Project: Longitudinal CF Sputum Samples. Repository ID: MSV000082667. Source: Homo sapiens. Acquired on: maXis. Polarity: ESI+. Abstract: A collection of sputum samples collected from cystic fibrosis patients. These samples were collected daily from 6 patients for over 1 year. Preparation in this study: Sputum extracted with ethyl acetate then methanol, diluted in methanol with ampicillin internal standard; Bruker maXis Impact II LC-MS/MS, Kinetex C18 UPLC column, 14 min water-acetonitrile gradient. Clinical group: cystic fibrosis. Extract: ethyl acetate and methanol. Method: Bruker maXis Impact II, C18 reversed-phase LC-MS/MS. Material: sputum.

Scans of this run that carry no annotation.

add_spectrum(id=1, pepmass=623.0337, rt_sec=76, mass=[393.983, 475.995, 477.997, 540.009, 623.032], rel_int=[22, 28, 41, 100, 68])

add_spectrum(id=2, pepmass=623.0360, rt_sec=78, mass=[292.927, 331.953, 373.963, 415.971, 455.980, 475.999, 477.989, 540.007, 558.017, 623.035], rel_int=[24, 26, 23, 24, 39, 24, 48, 100, 36, 57])

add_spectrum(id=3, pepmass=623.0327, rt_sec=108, mass=[333.951, 477.993, 540.005, 558.018, 623.033], rel_int=[29, 31, 94, 52, 100])

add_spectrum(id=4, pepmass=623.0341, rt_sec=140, mass=[393.972, 413.984, 455.992, 477.996, 540.007, 558.018, 623.032], rel_int=[46, 24, 30, 49, 100, 74, 68])

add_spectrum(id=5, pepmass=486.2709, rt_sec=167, mass=[70.059, 98.054, 126.051, 127.084, 129.100, 155.078, 195.111, 244.130, 283.178, 380.230], rel_int=[59, 25, 30, 100, 42, 70, 22, 51, 55, 60])

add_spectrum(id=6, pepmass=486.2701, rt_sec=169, mass=[70.060, 98.056, 126.052, 127.083, 129.098, 155.080, 186.123, 244.128, 283.176, 380.230], rel_int=[60, 29, 38, 100, 40, 80, 32, 59, 77, 55])

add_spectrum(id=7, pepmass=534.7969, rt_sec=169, mass=[70.061, 127.083, 155.079, 195.112, 244.128, 252.134, 283.176, 312.179, 380.233, 477.280], rel_int=[20, 62, 100, 42, 26, 19, 36, 19, 40, 18])

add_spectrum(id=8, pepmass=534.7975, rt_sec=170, mass=[70.060, 98.056, 126.052, 127.084, 155.078, 195.112, 244.129, 283.177, 380.231, 477.284], rel_int=[52, 21, 32, 93, 100, 30, 43, 33, 58, 18])

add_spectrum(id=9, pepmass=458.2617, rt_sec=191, mass=[70.060, 72.075, 74.055, 84.039, 86.091, 110.066, 129.098, 145.059, 215.138, 216.142], rel_int=[34, 12, 7, 6, 13, 8, 11, 7, 100, 14])

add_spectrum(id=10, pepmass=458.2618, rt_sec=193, mass=[70.060, 72.076, 86.092, 110.068, 130.082, 136.074, 187.110, 215.138, 216.139, 230.074], rel_int=[23, 12, 14, 8, 5, 9, 5, 100, 13, 5])

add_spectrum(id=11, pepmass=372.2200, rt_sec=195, mass=[70.060, 84.040, 84.077, 86.091, 110.066, 120.079, 129.099, 136.074, 173.127, 229.152], rel_int=[18, 13, 31, 36, 12, 11, 100, 20, 54, 37])

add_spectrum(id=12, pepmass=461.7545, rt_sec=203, mass=[70.060, 86.091, 110.067, 112.085, 129.100, 136.074, 165.051, 201.122, 215.136, 357.220], rel_int=[35, 100, 81, 44, 37, 79, 39, 76, 32, 60])

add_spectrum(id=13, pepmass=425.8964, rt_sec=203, mass=[70.060, 84.076, 86.091, 110.067, 112.083, 129.100, 197.127, 215.139, 381.225, 399.237], rel_int=[31, 21, 30, 100, 21, 29, 24, 37, 45, 23])

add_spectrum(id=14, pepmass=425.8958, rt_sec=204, mass=[70.059, 84.076, 110.067, 115.083, 129.099, 136.072, 197.126, 215.139, 381.226, 399.235], rel_int=[53, 39, 100, 25, 49, 35, 32, 51, 52, 32])

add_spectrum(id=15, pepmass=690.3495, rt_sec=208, mass=[157.131, 185.092, 185.128, 251.106, 256.166, 268.129, 286.141, 435.191, 436.193, 506.229], rel_int=[29, 30, 51, 42, 21, 31, 19, 100, 22, 18])

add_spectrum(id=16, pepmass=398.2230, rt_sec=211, mass=[86.091, 110.068, 120.076, 129.099, 167.091, 224.109, 234.099, 252.111, 337.197, 365.192], rel_int=[82, 100, 16, 11, 12, 17, 9, 33, 17, 10])

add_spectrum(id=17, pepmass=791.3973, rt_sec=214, mass=[173.089, 185.094, 251.106, 268.129, 286.141, 286.177, 338.142, 357.214, 435.191, 506.230], rel_int=[35, 15, 23, 18, 18, 35, 13, 13, 100, 17])

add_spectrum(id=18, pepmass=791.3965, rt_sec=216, mass=[86.091, 173.090, 185.091, 251.105, 268.130, 286.177, 357.215, 435.192, 436.196, 506.231], rel_int=[15, 38, 15, 23, 16, 59, 15, 100, 17, 15])

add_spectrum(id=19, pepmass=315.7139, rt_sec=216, mass=[84.076, 86.092, 120.078, 128.106, 129.099, 130.103, 173.127, 182.127, 188.070, 228.133], rel_int=[27, 30, 6, 7, 100, 6, 49, 6, 7, 9])

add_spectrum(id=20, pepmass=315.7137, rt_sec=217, mass=[84.076, 86.092, 129.099, 132.102, 173.127, 182.127, 203.139, 228.132, 228.166, 299.206], rel_int=[43, 31, 100, 6, 47, 7, 8, 6, 7, 7])

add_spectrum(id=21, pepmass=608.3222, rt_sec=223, mass=[84.076, 86.091, 129.101, 130.047, 147.074, 159.089, 173.128, 201.123, 217.080, 234.108], rel_int=[25, 29, 46, 29, 50, 85, 50, 36, 29, 100])

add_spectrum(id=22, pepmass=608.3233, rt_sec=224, mass=[70.060, 86.092, 129.100, 130.047, 147.074, 159.090, 173.127, 217.081, 234.109, 298.153], rel_int=[32, 24, 36, 51, 58, 100, 64, 33, 68, 34])

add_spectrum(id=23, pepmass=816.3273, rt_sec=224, mass=[86.092, 229.116, 245.078, 312.155, 340.151, 342.092, 360.107, 409.173, 455.180, 456.184], rel_int=[38, 31, 100, 33, 56, 29, 40, 46, 99, 22])

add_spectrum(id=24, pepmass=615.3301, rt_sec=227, mass=[84.075, 129.099, 130.046, 147.074, 159.089, 173.128, 201.121, 217.081, 234.108, 315.180], rel_int=[22, 42, 42, 66, 100, 68, 23, 33, 89, 30])

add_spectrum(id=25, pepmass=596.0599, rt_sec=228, mass=[84.040, 84.075, 86.092, 104.051, 129.099, 136.073, 147.112, 189.084, 240.132, 251.102], rel_int=[27, 54, 34, 23, 100, 55, 19, 31, 20, 21])

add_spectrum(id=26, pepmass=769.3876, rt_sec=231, mass=[86.091, 120.078, 136.073, 155.079, 175.117, 185.163, 213.159, 386.174, 628.339, 629.348], rel_int=[37, 20, 22, 15, 32, 79, 38, 17, 100, 35])

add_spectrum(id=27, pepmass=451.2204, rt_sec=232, mass=[86.092, 110.068, 120.078, 129.099, 136.074, 143.116, 155.081, 166.084, 183.148, 223.106], rel_int=[27, 12, 100, 29, 14, 8, 8, 11, 8, 8])

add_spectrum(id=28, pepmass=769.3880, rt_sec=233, mass=[72.076, 86.092, 175.118, 185.163, 202.081, 213.158, 386.167, 611.318, 628.343, 629.347], rel_int=[16, 57, 38, 91, 15, 38, 16, 20, 100, 27])

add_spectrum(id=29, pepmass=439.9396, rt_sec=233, mass=[70.059, 84.075, 86.091, 110.067, 129.099, 136.075, 199.178, 215.138, 216.142, 227.113], rel_int=[27, 9, 32, 14, 18, 10, 11, 100, 18, 9])

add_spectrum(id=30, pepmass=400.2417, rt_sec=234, mass=[70.060, 72.077, 86.091, 120.078, 129.099, 143.115, 157.094, 173.126, 185.092, 255.145], rel_int=[30, 16, 20, 100, 10, 25, 10, 20, 15, 16])

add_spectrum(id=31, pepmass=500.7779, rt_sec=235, mass=[70.059, 86.092, 129.100, 157.095, 159.090, 173.126, 185.089, 215.138, 298.157, 486.255], rel_int=[15, 33, 39, 14, 100, 66, 15, 57, 24, 19])

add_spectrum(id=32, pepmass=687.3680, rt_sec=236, mass=[187.071, 203.138, 244.092, 285.119, 312.156, 344.157, 372.153, 457.240, 485.236, 556.273], rel_int=[27, 23, 52, 26, 22, 17, 100, 27, 25, 17])

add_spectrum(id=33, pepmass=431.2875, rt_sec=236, mass=[84.041, 84.077, 86.092, 102.052, 120.076, 129.100, 173.126, 174.130, 201.123, 231.168], rel_int=[5, 7, 66, 6, 12, 12, 100, 9, 32, 19])

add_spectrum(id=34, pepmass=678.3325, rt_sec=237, mass=[84.075, 86.092, 118.082, 120.077, 129.099, 136.073, 137.077, 159.087, 281.147, 512.205], rel_int=[20, 13, 15, 20, 43, 100, 13, 22, 16, 19])

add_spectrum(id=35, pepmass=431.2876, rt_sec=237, mass=[86.092, 110.068, 120.078, 129.099, 136.075, 173.127, 174.132, 199.179, 201.120, 231.171], rel_int=[73, 8, 15, 19, 10, 100, 12, 9, 24, 10])

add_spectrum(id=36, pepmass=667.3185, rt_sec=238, mass=[86.091, 129.100, 130.063, 132.077, 143.117, 159.090, 170.058, 202.085, 230.077, 285.088], rel_int=[27, 44, 32, 22, 18, 100, 51, 19, 19, 32])

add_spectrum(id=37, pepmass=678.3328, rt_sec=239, mass=[70.059, 86.092, 129.100, 136.071, 157.132, 185.127, 230.079, 263.139, 264.144, 414.199], rel_int=[14, 18, 17, 16, 56, 33, 16, 100, 20, 16])

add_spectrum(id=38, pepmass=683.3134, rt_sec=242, mass=[129.097, 187.106, 229.155, 244.093, 284.197, 301.117, 310.103, 327.130, 345.143, 440.211], rel_int=[13, 13, 62, 85, 13, 13, 12, 100, 58, 20])

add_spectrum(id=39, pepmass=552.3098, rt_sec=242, mass=[70.060, 72.076, 86.092, 110.068, 143.115, 169.131, 331.169, 356.145, 465.210, 493.206], rel_int=[49, 65, 61, 100, 64, 52, 92, 39, 35, 83])

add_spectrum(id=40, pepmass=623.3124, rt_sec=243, mass=[86.092, 102.053, 104.049, 120.078, 129.101, 136.074, 173.128, 201.123, 215.137, 540.009], rel_int=[100, 42, 52, 91, 63, 73, 57, 59, 32, 77])

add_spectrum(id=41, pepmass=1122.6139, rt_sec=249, mass=[214.117, 282.181, 328.163, 396.226, 496.253, 514.287, 515.295, 609.338, 610.339, 906.507], rel_int=[21, 18, 18, 17, 36, 100, 35, 60, 17, 24])

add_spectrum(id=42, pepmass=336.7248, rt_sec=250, mass=[74.055, 86.092, 132.097, 169.107, 197.100, 214.129, 282.193, 299.220, 300.222, 327.214], rel_int=[14, 53, 13, 19, 20, 25, 22, 100, 17, 35])

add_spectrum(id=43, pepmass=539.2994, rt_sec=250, mass=[70.060, 86.091, 110.068, 120.077, 121.080, 129.099, 136.075, 169.130, 177.101, 197.127], rel_int=[25, 44, 41, 100, 9, 27, 11, 13, 10, 14])

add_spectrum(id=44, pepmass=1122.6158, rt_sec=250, mass=[328.160, 396.225, 496.255, 497.241, 514.287, 515.292, 609.337, 610.338, 795.461, 1122.617], rel_int=[18, 16, 45, 21, 100, 27, 62, 21, 19, 20])

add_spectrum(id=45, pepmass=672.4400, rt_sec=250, mass=[86.091, 120.076, 129.099, 243.134, 247.110, 314.172, 542.326, 559.359, 655.421, 672.440], rel_int=[15, 13, 12, 32, 31, 25, 12, 18, 19, 100])

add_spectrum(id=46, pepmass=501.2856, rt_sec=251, mass=[70.059, 84.039, 86.092, 110.068, 120.079, 129.098, 169.133, 197.127, 215.138, 399.234], rel_int=[36, 18, 79, 100, 26, 23, 28, 21, 17, 18])

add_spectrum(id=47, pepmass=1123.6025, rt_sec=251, mass=[298.177, 304.151, 329.148, 426.204, 497.237, 514.288, 515.289, 610.319, 611.325, 907.485], rel_int=[16, 15, 12, 12, 37, 100, 27, 53, 14, 18])

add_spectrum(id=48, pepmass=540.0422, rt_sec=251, mass=[86.091, 110.066, 120.078, 121.080, 129.098, 136.074, 186.122, 201.119, 227.101, 237.134], rel_int=[52, 30, 100, 15, 37, 15, 17, 16, 15, 17])

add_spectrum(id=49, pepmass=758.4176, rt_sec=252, mass=[70.060, 72.076, 86.092, 173.090, 187.106, 188.109, 201.086, 288.156, 300.155, 357.142], rel_int=[12, 5, 10, 9, 100, 8, 9, 13, 4, 6])

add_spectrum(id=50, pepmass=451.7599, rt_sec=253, mass=[86.092, 120.078, 173.127, 174.129, 185.103, 237.133, 254.161, 373.232, 384.205, 401.231], rel_int=[38, 19, 100, 13, 25, 24, 56, 14, 13, 20])

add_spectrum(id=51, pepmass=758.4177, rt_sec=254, mass=[70.060, 86.093, 173.090, 187.106, 188.108, 201.087, 230.151, 270.109, 288.158, 357.141], rel_int=[12, 12, 8, 100, 11, 12, 6, 6, 17, 6])

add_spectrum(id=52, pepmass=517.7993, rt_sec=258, mass=[84.040, 84.076, 86.092, 102.051, 120.077, 129.099, 173.127, 177.100, 201.086, 201.122], rel_int=[23, 24, 21, 29, 100, 45, 78, 14, 65, 51])

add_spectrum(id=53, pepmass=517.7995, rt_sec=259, mass=[84.040, 84.076, 86.092, 90.050, 102.051, 120.078, 129.099, 173.127, 201.086, 201.123], rel_int=[28, 36, 25, 14, 33, 100, 40, 91, 51, 35])

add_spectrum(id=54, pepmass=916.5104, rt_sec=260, mass=[86.091, 159.089, 227.105, 258.110, 326.173, 343.160, 386.139, 542.317, 572.218, 789.982], rel_int=[28, 100, 37, 37, 48, 30, 30, 38, 51, 37])

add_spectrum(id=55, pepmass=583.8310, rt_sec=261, mass=[70.060, 84.076, 86.092, 120.078, 129.099, 186.123, 212.103, 226.119, 386.178, 515.224], rel_int=[27, 38, 92, 27, 100, 43, 76, 35, 45, 25])

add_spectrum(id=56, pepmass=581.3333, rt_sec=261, mass=[84.076, 86.092, 120.077, 129.099, 186.123, 200.101, 212.102, 226.121, 386.179, 515.226], rel_int=[40, 75, 32, 100, 35, 22, 42, 40, 29, 21])

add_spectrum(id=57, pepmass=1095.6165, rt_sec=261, mass=[212.104, 325.186, 342.179, 438.240, 453.248, 455.260, 641.362, 642.363, 762.405, 1095.617], rel_int=[23, 26, 24, 17, 30, 17, 100, 18, 16, 63])

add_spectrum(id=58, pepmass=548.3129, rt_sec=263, mass=[70.061, 72.075, 86.092, 110.070, 120.078, 132.100, 191.117, 219.113, 229.155, 230.160], rel_int=[11, 13, 23, 12, 34, 14, 58, 36, 100, 11])

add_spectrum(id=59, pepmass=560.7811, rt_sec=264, mass=[72.076, 86.091, 136.073, 213.087, 223.107, 251.102, 270.108, 287.137, 380.146, 398.170], rel_int=[13, 20, 23, 14, 100, 37, 18, 17, 17, 21])

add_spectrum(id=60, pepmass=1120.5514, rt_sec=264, mass=[380.147, 398.168, 493.230, 497.236, 628.331, 629.331, 741.408, 890.386, 989.454, 1120.551], rel_int=[32, 36, 13, 30, 100, 30, 12, 17, 17, 23])

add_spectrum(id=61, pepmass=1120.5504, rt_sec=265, mass=[251.098, 287.134, 380.147, 381.151, 398.167, 497.238, 628.332, 629.335, 741.413, 1120.554], rel_int=[16, 12, 44, 16, 45, 22, 100, 33, 16, 17])

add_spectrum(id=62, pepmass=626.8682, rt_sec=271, mass=[70.060, 86.092, 129.098, 159.090, 169.134, 201.125, 215.138, 216.143, 449.765, 540.362], rel_int=[15, 20, 13, 8, 8, 10, 100, 17, 9, 8])

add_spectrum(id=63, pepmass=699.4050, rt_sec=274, mass=[84.076, 86.092, 110.067, 129.103, 159.113, 201.123, 229.118, 300.158, 342.201, 371.188], rel_int=[13, 100, 12, 21, 14, 20, 37, 17, 30, 12])

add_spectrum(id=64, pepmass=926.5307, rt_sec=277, mass=[86.092, 229.115, 565.975, 627.344, 628.355, 677.976, 790.019, 922.007, 923.012, 924.018], rel_int=[2, 3, 4, 10, 2, 8, 5, 100, 71, 9])

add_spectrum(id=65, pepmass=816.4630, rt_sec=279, mass=[159.090, 272.177, 287.172, 297.157, 300.170, 315.167, 428.252, 483.239, 501.247, 614.331], rel_int=[33, 100, 24, 44, 37, 59, 28, 26, 31, 25])

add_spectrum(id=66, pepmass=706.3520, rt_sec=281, mass=[70.060, 72.075, 136.072, 165.054, 181.059, 182.081, 217.081, 226.118, 245.076, 313.153], rel_int=[61, 34, 53, 44, 35, 40, 100, 68, 34, 38])

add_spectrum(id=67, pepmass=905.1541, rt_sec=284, mass=[70.059, 86.091, 130.047, 141.100, 147.075, 201.086, 234.109, 256.129, 430.231, 701.348], rel_int=[33, 25, 24, 27, 50, 28, 100, 48, 41, 26])

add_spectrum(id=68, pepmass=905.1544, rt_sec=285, mass=[86.092, 130.046, 147.074, 217.081, 234.108, 238.118, 256.130, 430.232, 701.346, 903.444], rel_int=[37, 27, 51, 29, 100, 28, 40, 40, 38, 30])

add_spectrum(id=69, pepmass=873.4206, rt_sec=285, mass=[86.092, 231.061, 388.099, 389.103, 473.187, 501.182, 502.188, 572.221, 573.225, 643.256], rel_int=[20, 28, 100, 22, 36, 82, 21, 88, 25, 30])

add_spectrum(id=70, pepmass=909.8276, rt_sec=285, mass=[86.092, 147.074, 159.091, 201.085, 217.082, 234.109, 256.130, 298.155, 369.214, 430.232], rel_int=[47, 53, 36, 25, 26, 100, 22, 20, 30, 40])

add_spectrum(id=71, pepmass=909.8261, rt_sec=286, mass=[70.060, 86.092, 147.074, 201.085, 234.108, 238.118, 256.130, 369.214, 430.232, 715.365], rel_int=[22, 28, 48, 25, 100, 23, 28, 27, 46, 26])

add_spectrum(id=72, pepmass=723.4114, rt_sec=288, mass=[70.058, 84.041, 86.092, 101.064, 120.078, 129.100, 187.143, 212.103, 226.118, 325.184], rel_int=[27, 19, 100, 23, 32, 37, 82, 64, 21, 24])

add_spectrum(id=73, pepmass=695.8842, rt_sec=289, mass=[129.100, 183.075, 240.097, 242.186, 258.109, 260.090, 357.179, 359.155, 393.252, 428.213], rel_int=[72, 28, 96, 27, 100, 28, 74, 32, 25, 39])

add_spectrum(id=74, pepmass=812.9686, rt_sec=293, mass=[86.092, 120.077, 129.097, 132.099, 227.175, 229.119, 246.149, 342.201, 359.233, 619.865], rel_int=[100, 33, 34, 21, 17, 17, 17, 38, 13, 14])

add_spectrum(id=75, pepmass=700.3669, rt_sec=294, mass=[86.092, 201.122, 214.155, 215.139, 229.119, 242.150, 341.221, 342.205, 359.232, 470.259], rel_int=[32, 86, 15, 18, 100, 76, 26, 51, 20, 22])

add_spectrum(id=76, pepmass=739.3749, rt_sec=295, mass=[70.060, 72.075, 86.092, 136.073, 217.080, 226.117, 245.076, 281.149, 313.153, 410.205], rel_int=[17, 14, 10, 100, 36, 14, 15, 36, 10, 10])

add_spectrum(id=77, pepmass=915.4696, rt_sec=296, mass=[86.090, 172.058, 241.082, 259.096, 301.100, 430.143, 543.229, 614.266, 677.980, 789.991], rel_int=[33, 58, 27, 42, 65, 100, 61, 46, 25, 49])

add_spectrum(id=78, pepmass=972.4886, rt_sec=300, mass=[231.061, 388.099, 473.189, 501.182, 502.189, 547.289, 572.221, 573.225, 643.258, 644.261], rel_int=[19, 76, 33, 99, 27, 26, 100, 32, 71, 21])

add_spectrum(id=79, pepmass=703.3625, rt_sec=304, mass=[84.076, 86.092, 129.099, 186.122, 201.124, 228.135, 229.120, 299.210, 341.221, 342.201], rel_int=[14, 96, 100, 41, 35, 36, 38, 22, 24, 33])

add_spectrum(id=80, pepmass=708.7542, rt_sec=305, mass=[84.076, 86.092, 129.099, 186.122, 201.123, 228.133, 229.117, 313.223, 342.203, 404.251], rel_int=[13, 100, 78, 43, 20, 36, 30, 13, 25, 14])

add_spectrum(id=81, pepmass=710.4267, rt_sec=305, mass=[86.092, 129.099, 186.122, 201.122, 228.133, 229.119, 299.206, 341.219, 342.204, 404.253], rel_int=[100, 85, 52, 25, 46, 46, 17, 21, 38, 18])

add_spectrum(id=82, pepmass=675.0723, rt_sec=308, mass=[86.092, 129.099, 186.123, 201.123, 228.135, 229.120, 242.185, 303.199, 342.208, 643.416], rel_int=[100, 78, 27, 29, 22, 25, 13, 17, 16, 16])

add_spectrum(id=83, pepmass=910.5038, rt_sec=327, mass=[86.091, 169.132, 229.154, 316.127, 373.152, 374.155, 458.242, 459.244, 486.236, 487.242], rel_int=[16, 60, 100, 21, 60, 11, 49, 13, 58, 15])

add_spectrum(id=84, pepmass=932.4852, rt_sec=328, mass=[229.157, 447.260, 645.848, 819.396, 820.408, 932.483], rel_int=[7, 6, 5, 10, 6, 100])

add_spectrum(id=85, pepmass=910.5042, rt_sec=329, mass=[86.093, 169.131, 229.154, 316.131, 373.151, 425.277, 458.241, 459.245, 486.237, 487.238], rel_int=[16, 68, 100, 25, 68, 20, 49, 17, 59, 18])

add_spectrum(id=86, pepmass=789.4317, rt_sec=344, mass=[70.060, 86.092, 169.133, 229.155, 259.108, 316.129, 326.171, 373.155, 458.242, 537.271], rel_int=[20, 31, 24, 100, 19, 28, 21, 20, 19, 25])

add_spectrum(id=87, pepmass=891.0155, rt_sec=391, mass=[70.060, 86.091, 136.072, 229.155, 230.157, 259.103, 339.182, 357.180, 372.184, 485.265], rel_int=[6, 14, 6, 100, 7, 27, 5, 9, 6, 8])

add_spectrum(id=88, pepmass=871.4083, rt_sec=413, mass=[137.054, 267.119, 437.194, 438.198, 439.202, 453.168, 454.168, 455.172, 455.226, 459.212], rel_int=[13, 6, 100, 26, 7, 27, 17, 9, 8, 6])

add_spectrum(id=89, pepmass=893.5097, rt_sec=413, mass=[86.092, 171.112, 229.153, 230.155, 284.194, 315.167, 357.177, 437.192, 470.262, 785.419], rel_int=[39, 11, 100, 14, 14, 11, 12, 18, 11, 12])

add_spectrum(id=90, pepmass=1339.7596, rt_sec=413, mass=[229.154, 230.156, 342.239, 470.261, 585.328, 640.367, 698.410, 785.425, 898.482, 1225.679], rel_int=[100, 10, 17, 17, 8, 13, 7, 11, 8, 7])

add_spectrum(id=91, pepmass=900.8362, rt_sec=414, mass=[86.091, 143.116, 171.111, 216.098, 229.154, 230.156, 242.151, 243.142, 315.164, 372.187], rel_int=[19, 11, 16, 8, 100, 9, 9, 8, 6, 6])

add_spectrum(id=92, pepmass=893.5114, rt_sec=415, mass=[70.060, 86.091, 143.114, 171.112, 229.154, 230.159, 243.133, 284.200, 315.167, 357.180], rel_int=[7, 32, 8, 12, 100, 10, 7, 9, 10, 7])

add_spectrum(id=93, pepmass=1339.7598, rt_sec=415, mass=[229.153, 230.158, 342.241, 357.179, 470.261, 600.344, 640.368, 698.408, 785.426, 898.499], rel_int=[100, 11, 13, 8, 9, 6, 12, 8, 5, 7])

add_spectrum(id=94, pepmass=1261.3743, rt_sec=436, mass=[214.115, 229.155, 230.156, 328.165, 496.256, 581.344, 592.310, 609.338, 610.344, 640.369], rel_int=[15, 100, 10, 13, 24, 8, 9, 63, 22, 12])

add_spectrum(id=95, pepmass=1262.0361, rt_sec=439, mass=[229.154, 230.156, 329.148, 426.195, 470.262, 497.237, 498.240, 610.320, 611.322, 640.367], rel_int=[100, 12, 16, 8, 9, 46, 13, 68, 29, 14])

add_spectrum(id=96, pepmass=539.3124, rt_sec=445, mass=[86.090, 124.998, 146.979, 184.071, 237.107, 295.148, 323.149, 337.277, 338.272, 483.252], rel_int=[14, 3, 36, 100, 4, 4, 4, 36, 6, 19])

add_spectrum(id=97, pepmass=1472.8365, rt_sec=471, mass=[214.118, 328.165, 396.226, 496.254, 497.239, 592.316, 609.335, 610.327, 611.329, 771.442], rel_int=[14, 12, 16, 27, 24, 13, 100, 63, 14, 11])

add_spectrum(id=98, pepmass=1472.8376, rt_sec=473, mass=[214.118, 328.164, 329.144, 396.226, 496.251, 497.240, 592.310, 609.338, 610.325, 611.325], rel_int=[11, 18, 11, 10, 22, 18, 11, 100, 78, 19])

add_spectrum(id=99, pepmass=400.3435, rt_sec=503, mass=[85.024, 86.027, 95.043, 109.058, 123.041, 137.056, 139.074, 239.237, 341.267, 400.345], rel_int=[100, 8, 6, 5, 7, 5, 6, 6, 15, 49])

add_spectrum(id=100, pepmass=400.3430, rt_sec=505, mass=[85.023, 86.027, 109.097, 121.111, 123.039, 144.101, 341.265, 400.340], rel_int=[100, 11, 7, 6, 7, 7, 19, 44])

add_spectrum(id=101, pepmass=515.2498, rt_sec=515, mass=[89.055, 97.065, 121.060, 123.038, 133.084, 137.053, 181.086, 223.095, 237.107, 283.112], rel_int=[100, 46, 48, 100, 63, 55, 60, 59, 45, 50])

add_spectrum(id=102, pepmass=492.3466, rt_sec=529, mass=[84.078, 95.079, 123.039, 155.008, 320.332, 321.336, 338.343, 339.345, 418.306, 492.342], rel_int=[6, 5, 10, 6, 100, 17, 32, 9, 7, 8])

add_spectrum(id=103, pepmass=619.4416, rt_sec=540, mass=[137.053, 153.125, 219.137, 259.087, 267.140, 271.114, 279.124, 323.151, 540.006, 619.439], rel_int=[4, 4, 3, 4, 3, 4, 5, 4, 3, 100])

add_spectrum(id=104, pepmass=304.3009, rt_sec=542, mass=[80.046, 119.081, 304.303], rel_int=[17, 5, 100])

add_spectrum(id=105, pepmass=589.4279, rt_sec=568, mass=[113.054, 181.086, 195.097, 197.075, 255.119, 325.160, 587.398, 589.434], rel_int=[9, 6, 11, 5, 9, 5, 7, 100])

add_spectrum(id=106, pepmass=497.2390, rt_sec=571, mass=[89.055, 123.038, 133.083, 137.054, 181.082, 183.063, 193.080, 209.078, 221.116, 322.349], rel_int=[41, 100, 30, 61, 48, 31, 38, 34, 38, 66])

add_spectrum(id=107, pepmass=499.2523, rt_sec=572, mass=[89.055, 111.077, 123.039, 133.083, 137.055, 195.097, 237.111, 251.127, 253.141, 265.109], rel_int=[38, 44, 100, 45, 46, 60, 41, 56, 50, 44])

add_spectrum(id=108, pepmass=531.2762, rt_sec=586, mass=[109.097, 119.081, 120.086, 121.100, 123.039, 133.063, 175.106, 179.063, 237.107, 263.130], rel_int=[5, 100, 26, 7, 10, 6, 4, 4, 5, 13])

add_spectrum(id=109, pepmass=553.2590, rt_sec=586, mass=[123.038, 181.082, 197.078, 221.115, 233.115, 267.120, 323.151, 419.182, 420.194, 553.263], rel_int=[14, 8, 9, 6, 6, 8, 8, 7, 6, 100])

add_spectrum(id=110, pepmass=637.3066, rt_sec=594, mass=[147.114, 337.024, 393.088, 394.091, 469.119, 525.183, 526.183, 581.244, 582.247, 637.306], rel_int=[17, 78, 77, 13, 12, 51, 12, 100, 33, 17])

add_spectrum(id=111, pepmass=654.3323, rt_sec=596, mass=[123.037, 137.053, 147.113, 337.024, 393.083, 525.182, 581.243, 582.249, 637.308, 638.311], rel_int=[10, 8, 8, 16, 29, 25, 100, 42, 58, 25])

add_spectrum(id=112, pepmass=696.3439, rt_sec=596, mass=[184.070, 337.022, 393.088, 525.178, 581.246, 582.247, 637.307, 638.313, 659.289, 660.292], rel_int=[10, 10, 14, 15, 50, 15, 22, 10, 100, 22])

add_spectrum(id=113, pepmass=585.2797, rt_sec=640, mass=[95.078, 123.039, 181.082, 197.077, 209.076, 271.142, 283.111, 299.139, 300.144, 329.157], rel_int=[6, 16, 9, 8, 8, 7, 7, 100, 15, 11])

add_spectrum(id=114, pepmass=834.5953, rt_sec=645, mass=[184.070, 236.237, 237.241, 254.250, 264.269, 265.271, 282.281, 474.467, 492.480, 493.481], rel_int=[39, 94, 20, 21, 100, 16, 19, 16, 65, 23])

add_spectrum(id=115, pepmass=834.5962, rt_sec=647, mass=[123.038, 181.083, 184.071, 195.099, 224.237, 236.236, 237.238, 264.271, 282.281, 492.480], rel_int=[13, 13, 100, 10, 10, 72, 11, 36, 12, 41])

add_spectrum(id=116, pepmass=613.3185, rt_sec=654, mass=[123.039, 137.053, 138.052, 168.063, 186.077, 252.269, 264.268, 265.270, 267.125, 282.284], rel_int=[26, 13, 58, 15, 12, 20, 100, 19, 11, 12])

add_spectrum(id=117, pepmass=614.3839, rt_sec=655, mass=[123.038, 126.050, 138.052, 168.062, 195.097, 204.087, 252.268, 264.267, 265.272, 282.282], rel_int=[16, 18, 81, 9, 9, 9, 15, 100, 26, 20])

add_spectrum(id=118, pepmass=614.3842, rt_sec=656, mass=[123.039, 137.051, 138.053, 168.064, 204.086, 209.077, 251.126, 255.119, 264.269, 265.271], rel_int=[24, 11, 61, 21, 14, 13, 11, 13, 100, 20])
